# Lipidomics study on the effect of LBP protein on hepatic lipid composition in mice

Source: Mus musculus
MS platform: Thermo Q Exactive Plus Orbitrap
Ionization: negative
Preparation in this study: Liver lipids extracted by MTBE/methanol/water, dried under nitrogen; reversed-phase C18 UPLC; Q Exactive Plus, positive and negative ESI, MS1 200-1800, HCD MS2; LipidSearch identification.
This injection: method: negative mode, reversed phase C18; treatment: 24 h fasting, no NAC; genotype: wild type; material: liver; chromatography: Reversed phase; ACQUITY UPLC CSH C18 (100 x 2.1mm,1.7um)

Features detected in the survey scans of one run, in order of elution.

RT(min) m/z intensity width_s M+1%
1.08 523.3279 6.1e4 11 -
1.08 465.2717 6.0e4 8 -
1.08 209.0815 5.9e4 12 -
1.08 401.2545 5.7e4 9 -
1.11 475.2678 4.8e5 11 27
1.11 267.0662 4.3e5 9 24
1.11 473.2528 1.5e5 9 46
1.11 601.3001 1.4e5 8 -
1.11 426.1453 1.4e5 8 -
1.11 389.1966 1.3e5 9 -
1.11 559.2298 1.3e5 10 -
1.11 469.2804 1.2e5 9 -
1.11 301.1079 1.1e5 9 -
1.11 374.2659 1.1e5 8 -
1.11 253.0869 1.1e5 10 -
1.11 229.1442 9.9e4 24 -
1.11 411.2025 9.1e4 12 -
1.11 299.0984 9.0e4 16 -
1.11 327.0331 8.5e4 9 -
1.11 367.2124 8.5e4 13 -
1.11 600.7807 8.1e4 12 -
1.11 492.2779 7.5e4 9 -
1.11 559.3136 6.9e4 6 -
1.11 580.3267 5.9e4 20 -
1.11 285.1132 5.9e4 6 -
1.11 381.1915 5.8e4 7 -
1.13 489.2259 2.8e5 9 27
1.13 267.1601 1.7e5 16 -
1.13 232.0435 1.5e5 11 -
1.13 487.3067 1.4e5 12 49
1.13 393.2286 1.3e5 12 -
1.13 458.2034 1.1e5 11 -
1.13 432.8572 1.0e5 16 -
1.13 409.1865 9.2e4 13 -
1.13 377.1971 9.0e4 15 -
1.13 488.2380 8.7e4 11 -
1.13 296.8821 7.6e4 14 -
1.13 532.7922 7.4e4 14 -
1.13 489.3222 7.1e4 11 -
1.13 354.2369 7.0e4 16 -
